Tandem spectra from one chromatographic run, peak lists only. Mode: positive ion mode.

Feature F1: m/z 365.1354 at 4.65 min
90.9777|9,107.0747|6,206.9313|11,224.9410|12,318.9314|6,365.1349|100

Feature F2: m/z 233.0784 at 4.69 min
88.0229|25,99.9874|94,117.9978|74,136.0095|12,188.9710|26,193.9329|8
205.9364|7,206.9818|39,211.9858|24,229.9974|11,233.0780|100

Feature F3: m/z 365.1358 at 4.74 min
90.9776|9,206.9314|9,217.8547|6,224.9419|19,301.1765|6,365.1360|100

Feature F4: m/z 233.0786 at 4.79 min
76.9719|7,83.0518|5,84.9605|5,88.0227|12,99.9873|75,117.9977|63
175.0779|6,188.9698|11,206.9813|24,211.9422|6,211.9870|23,229.9967|10
233.0781|100

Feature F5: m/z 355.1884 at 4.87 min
90.9781|29,93.9510|4,124.0885|5,149.0979|6,158.9655|8,163.0764|9
164.0855|23,191.1087|9,213.1433|7,220.9380|28,243.0688|4,281.1216|7
285.1149|7,285.9961|5,299.1270|48,300.1373|10,308.8999|33,309.9056|6
312.9292|5,355.1888|100

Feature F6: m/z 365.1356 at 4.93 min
90.9777|6,107.9484|5,217.1105|8,237.1859|6,316.2755|6,325.1787|8
365.1354|100

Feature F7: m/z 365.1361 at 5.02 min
303.2020|91,319.1932|100

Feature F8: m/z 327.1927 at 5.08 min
81.0709|6,83.0868|9,89.0609|10,95.0169|6,95.0868|4,97.1026|6
98.9856|11,105.0713|3,109.1031|3,121.1021|5,125.0971|3,147.1177|3
218.2734|3,257.9071|3,327.1921|100

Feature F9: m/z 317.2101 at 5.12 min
81.0712|4,95.0868|6,97.1027|4,105.0714|3,109.1022|4,135.1187|3
145.0015|3,147.1183|3,150.0645|4,163.1139|3,189.1291|4,229.1237|3
230.8900|3,259.1713|4,269.2485|3,271.2098|12,273.1875|7,276.7183|3
299.2028|5,301.2209|3,317.2094|100

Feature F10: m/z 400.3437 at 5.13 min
116.0719|5,172.1330|100,173.1387|13,284.2579|57,285.2617|18,355.1909|4
400.3415|77

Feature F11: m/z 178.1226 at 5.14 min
91.0558|16,95.0872|2,119.0510|50,120.0544|5,147.0462|4,161.0623|3
178.1255|100

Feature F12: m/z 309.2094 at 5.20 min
81.0711|12,83.0868|4,93.0711|5,95.0868|15,97.1023|5,98.9847|32
99.0818|9,107.0869|11,109.1027|15,121.1025|5,133.1020|8,135.0818|5
165.0910|30,171.1037|10,193.1222|100,194.1289|14,245.1926|5,291.1967|39
291.2321|5,292.2036|11,292.2322|5

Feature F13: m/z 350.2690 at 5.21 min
86.0979|6,95.0868|6,109.1025|7,121.1024|6,133.1024|4,189.1303|4
227.1467|16,245.1932|7,269.1937|5,287.2013|28,289.2206|4,293.1813|5
305.1788|9,305.2109|100,306.2206|25,307.1924|5,309.1856|8,311.1983|7
315.1986|5,328.2621|4,329.2034|4

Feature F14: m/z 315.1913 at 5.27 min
105.0338|18,106.0877|5,149.0597|100,150.0632|13,271.2097|4,299.2054|6
315.1908|57

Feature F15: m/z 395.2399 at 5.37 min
303.2292|13,349.1954|3,349.2343|44,350.2386|12,395.2397|100

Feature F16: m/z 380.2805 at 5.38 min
89.0608|70,95.0866|59,129.0490|100,145.0444|95,158.1642|46,251.9964|49
323.1716|80,341.1782|76,357.1723|63

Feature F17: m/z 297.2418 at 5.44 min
81.0704|81,83.0861|55,85.1025|16,93.0703|19,95.0860|100,97.0654|20
97.1016|52,107.0858|23,109.1016|66,111.1183|12,121.1013|38,123.1184|41
133.1030|14,135.1168|37,137.1329|21,147.1186|12,149.1330|22,183.1381|35
233.2296|13,243.2144|12,251.2407|13,253.1992|20,261.2258|15,263.2409|15
279.2314|58,280.2346|17,281.2505|12,297.2399|64

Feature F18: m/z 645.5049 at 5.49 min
90.9771|4,299.1953|11,343.2213|6,344.2249|8,345.2022|11,345.2373|100
346.2406|23

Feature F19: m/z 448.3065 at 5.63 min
145.0647|31,201.1272|100,202.1305|18,203.1437|4,257.1894|15,273.1483|21
283.1325|9,301.1429|19,302.1461|5,319.1535|52,320.1570|13,329.2103|8
357.2058|6,375.2162|60,376.2197|20

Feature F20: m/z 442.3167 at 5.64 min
81.0712|5,85.1026|29,89.0611|34,90.9776|9,93.0713|11,95.0867|5
109.1023|5,121.0664|63,122.0699|5,133.0771|4,133.0878|28,165.0935|41
166.0963|4,179.0721|9,209.1195|6,271.1277|5,271.1539|100,272.1579|20
299.1539|5,328.2349|5,337.1869|5,374.2389|6

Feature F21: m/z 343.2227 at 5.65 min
81.0711|5,83.0868|7,89.0612|7,90.9779|2,95.0868|8,97.0659|2
97.1024|3,105.0350|36,106.0380|3,109.1029|8,120.9675|6,121.1022|2
123.1181|2,133.0871|6,156.1396|3,163.0752|51,163.1500|2,164.0800|5
245.2302|8,257.2292|5,263.2411|7,273.2255|2,299.2011|6,303.2339|3
327.2021|2,343.2228|100

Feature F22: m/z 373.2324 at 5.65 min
90.9761|58,327.2267|100,328.2300|24,329.2437|6,373.2324|22

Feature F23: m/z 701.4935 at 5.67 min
90.9772|46,327.2268|96,328.2301|22,351.2499|5,373.2323|100,374.2359|23

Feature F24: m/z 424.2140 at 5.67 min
333.1498|6,335.1667|34,336.1771|7,337.1820|100,338.1849|26,339.1845|5
353.1766|8,355.1927|87,356.1959|26,378.2073|5

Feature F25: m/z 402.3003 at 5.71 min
129.0183|5,133.0648|63,134.0701|6,141.0909|23,189.1273|26,245.1897|6
273.1482|100,274.1515|23,329.2108|52,330.2140|14

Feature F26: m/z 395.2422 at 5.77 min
81.0711|4,83.0866|4,85.0771|4,85.1026|4,89.0612|13,97.0769|4
107.0867|4,109.1020|4,123.1179|6,137.1338|4,195.1241|4,229.1601|11
296.0578|3,303.2345|12,337.1893|4,349.1960|5,349.2338|33,350.2435|5
379.2686|5,395.2412|100

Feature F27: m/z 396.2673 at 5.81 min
81.0710|7,83.0867|4,95.0869|10,109.1026|10,111.0807|44,125.0974|9
153.0930|11,229.1375|7,229.1584|85,230.1660|20,244.1821|26,245.1886|5
257.1923|5,283.1377|13,323.2058|18,333.1799|10,339.1945|25,340.2055|10
349.2372|7,379.2186|4,379.2627|100,380.2659|37,381.2478|11,382.2489|4

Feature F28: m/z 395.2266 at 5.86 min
81.0711|15,83.0866|14,85.0769|13,95.0868|15,109.1021|16,110.0727|12
111.0817|14,116.9734|13,173.0134|45,174.9927|49,176.9874|12,177.0075|29
189.0055|67,203.0226|17,229.1607|17,244.1840|15,303.2352|36,313.1730|41
330.1840|12,331.1781|86,333.1792|31,339.2000|13,349.1947|71,349.2413|100
350.2405|16,351.1866|17,367.2064|31,379.2671|27

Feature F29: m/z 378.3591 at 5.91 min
83.0865|9,85.1024|22,89.0611|100,95.0870|22,109.1025|5,110.0719|5
112.0884|5,121.1021|4,123.1196|4,133.0876|23,149.1341|5,151.0966|87
213.8820|4,368.9066|5

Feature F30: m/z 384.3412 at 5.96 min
81.0712|18,83.0869|25,85.1021|10,92.0540|21,93.0711|7,95.0869|21
97.1027|30,100.0766|5,107.0868|7,109.1027|15,111.0818|5,111.1183|16
114.0934|4,121.1024|7,123.1178|11,125.0980|4,125.1334|6,128.1083|5
135.1186|16,139.1131|6,149.1340|12,160.9512|21,177.1658|5,303.3094|15
321.3159|26,328.8715|4,338.3410|100,339.3434|30

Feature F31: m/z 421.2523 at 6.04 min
95.0869|5,149.0244|6,173.0128|9,174.9916|4,177.0071|5,189.0085|14
203.0238|7,335.1723|18,337.1818|20,339.1967|15,355.1913|19,357.2086|100
358.2110|24,359.2096|22,375.2181|47,376.2250|7,377.2265|14

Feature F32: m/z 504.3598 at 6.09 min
85.0770|6,110.0724|5,235.0556|18,291.1145|47,292.1216|9,319.8195|4
347.1764|100,348.1802|36,403.2396|36,404.2497|14,459.3083|15,460.3132|9
504.3669|6

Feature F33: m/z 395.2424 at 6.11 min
83.0869|3,85.0773|5,87.0930|4,92.0406|3,109.1020|4,110.0725|13
112.0884|5,116.9727|4,137.1344|4,303.2343|12,337.1841|5,349.2347|36
350.2419|7,395.2409|100

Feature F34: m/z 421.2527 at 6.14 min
85.0772|7,89.0609|9,110.0725|6,116.9852|6,127.1126|8,173.0126|10
174.9927|6,177.0081|11,189.0074|16,195.1241|6,203.0229|6,231.9348|6
259.2651|6,293.7378|5,335.1707|23,336.1753|7,337.1877|20,339.2015|12
343.3587|6,355.1992|26,357.2080|100,358.2184|27,359.2147|24,375.2170|44
376.2235|12,377.2224|13,377.2701|7,395.2350|7

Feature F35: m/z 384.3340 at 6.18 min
77.0398|2,81.0711|10,83.0868|10,85.0772|3,92.0541|9,95.0869|12
97.1027|13,109.1027|4,110.1053|2,111.1178|3,121.1022|2,123.1177|2
135.1183|3,156.1396|3,303.3076|4,321.3191|5,338.3407|20,339.3515|9
367.3637|12,368.3638|3,384.3291|100

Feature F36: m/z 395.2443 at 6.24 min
81.0711|6,83.0868|5,85.0773|5,95.0869|8,109.1023|7,112.0879|7
123.1186|6,174.9916|9,189.0075|6,215.1312|6,297.8173|7,309.1571|6
327.1654|6,331.1823|8,337.1890|5,349.2402|29,395.2411|100

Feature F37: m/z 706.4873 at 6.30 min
89.0608|6,121.0661|5,178.9055|44,258.8715|100,291.2352|5,439.2117|23
495.2641|41,496.2745|15,551.3389|16,607.4000|26,608.4039|7,663.4658|18

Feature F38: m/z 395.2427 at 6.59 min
80.9155|6,81.0712|8,95.0868|8,192.1463|6,303.2329|9,331.1836|9
349.2355|50,357.2471|7,395.2412|100

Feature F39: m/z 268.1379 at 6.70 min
83.0869|9,89.0612|31,95.0868|28,98.9846|100,109.1023|8,110.0725|13
122.0724|11,133.0871|13,147.0683|10,149.0841|12,149.0975|8,159.0677|8
161.0841|7,173.0833|10,185.0026|8,186.0791|12,195.1255|61,196.1288|8
199.1147|9,200.0940|10,213.1292|7,223.1196|14,226.1115|11,227.1068|23
228.1082|9,228.2361|7,229.1223|10,268.1356|30

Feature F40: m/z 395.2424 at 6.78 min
83.9177|4,85.0771|7,92.8693|4,95.0867|6,120.8976|5,139.0635|5
147.1167|6,156.0546|5,303.2352|8,349.2338|31,350.2426|6,395.2408|100

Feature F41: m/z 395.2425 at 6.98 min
85.0771|5,90.9779|3,112.0885|3,173.0121|4,182.9544|3,198.1069|3
206.1186|4,285.9913|3,303.2342|15,329.7737|3,349.1969|8,349.2338|41
350.2013|3,350.2435|13,395.2404|100

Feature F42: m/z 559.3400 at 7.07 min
95.0506|7,127.0227|6,128.9242|6,204.9538|11,222.9646|70,279.0272|100
280.0306|15,281.0288|6,335.0897|12

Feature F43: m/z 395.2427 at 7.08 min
85.0774|4,90.9781|15,110.0724|5,125.0766|3,158.9660|7,234.8924|3
265.9406|3,277.3308|3,303.2318|7,349.1959|6,349.2339|35,350.2445|14
395.2405|100

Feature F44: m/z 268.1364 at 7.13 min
81.0709|7,85.0772|6,89.0611|30,90.9777|6,95.0867|14,97.1023|6
98.9847|100,110.0725|12,133.0875|9,147.0679|11,149.0834|14,152.8032|6
157.0082|6,161.0838|9,185.0032|8,185.1509|7,186.0787|11,187.0850|9
187.1004|9,195.1257|41,200.0944|8,209.1181|8,223.1210|28,226.1098|7
227.1061|13,228.1259|8,229.1211|9,268.1335|36

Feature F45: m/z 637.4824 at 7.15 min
85.0782|4,177.1293|9,219.1037|8,232.0348|5,233.1939|69,234.1960|7
237.0933|7,237.1155|18,245.1929|6,273.1877|9,275.1666|6,293.1578|6
295.1733|27,349.2212|9,350.2248|5,351.2368|8,377.2153|6,395.2285|7
405.2995|7,433.2813|24,451.2905|7,563.4039|33,564.4214|10,581.4308|7
619.4711|100,620.4727|48

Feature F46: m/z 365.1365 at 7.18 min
110.0730|7,118.9840|4,199.1529|4,199.7946|3,240.9684|4,259.8624|4
365.1355|100

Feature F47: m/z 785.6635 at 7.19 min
95.0867|7,130.0739|4,267.7912|5,310.2575|4,341.9612|4,704.6919|5
785.6641|100

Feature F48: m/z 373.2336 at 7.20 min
75.0031|5,90.9721|9,90.9781|62,173.9412|5,256.7533|5,266.2732|5
284.8041|5,294.8157|5,327.1924|9,327.2266|100,328.2362|21,345.1156|5

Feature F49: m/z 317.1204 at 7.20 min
80.9493|16,82.9460|3,87.0931|3,90.9777|3,97.9795|2,110.0723|3
124.0885|3,148.8121|2,149.0608|2,150.0653|3,189.1439|2,248.2362|2
262.2509|2,317.1204|100

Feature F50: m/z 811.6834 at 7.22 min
81.8768|5,109.1024|9,144.8685|6,149.9980|7,175.1358|6,584.1375|7
811.6797|100

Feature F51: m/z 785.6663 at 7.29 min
81.0709|6,86.9975|4,95.0870|16,101.8492|4,117.0923|5,134.9388|4
137.1231|4,137.1335|5,410.0397|4,772.2502|5,785.6649|100

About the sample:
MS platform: Q Exactive
Study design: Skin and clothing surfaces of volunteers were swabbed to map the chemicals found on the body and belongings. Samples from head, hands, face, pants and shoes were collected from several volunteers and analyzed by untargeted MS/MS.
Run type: blank
Study: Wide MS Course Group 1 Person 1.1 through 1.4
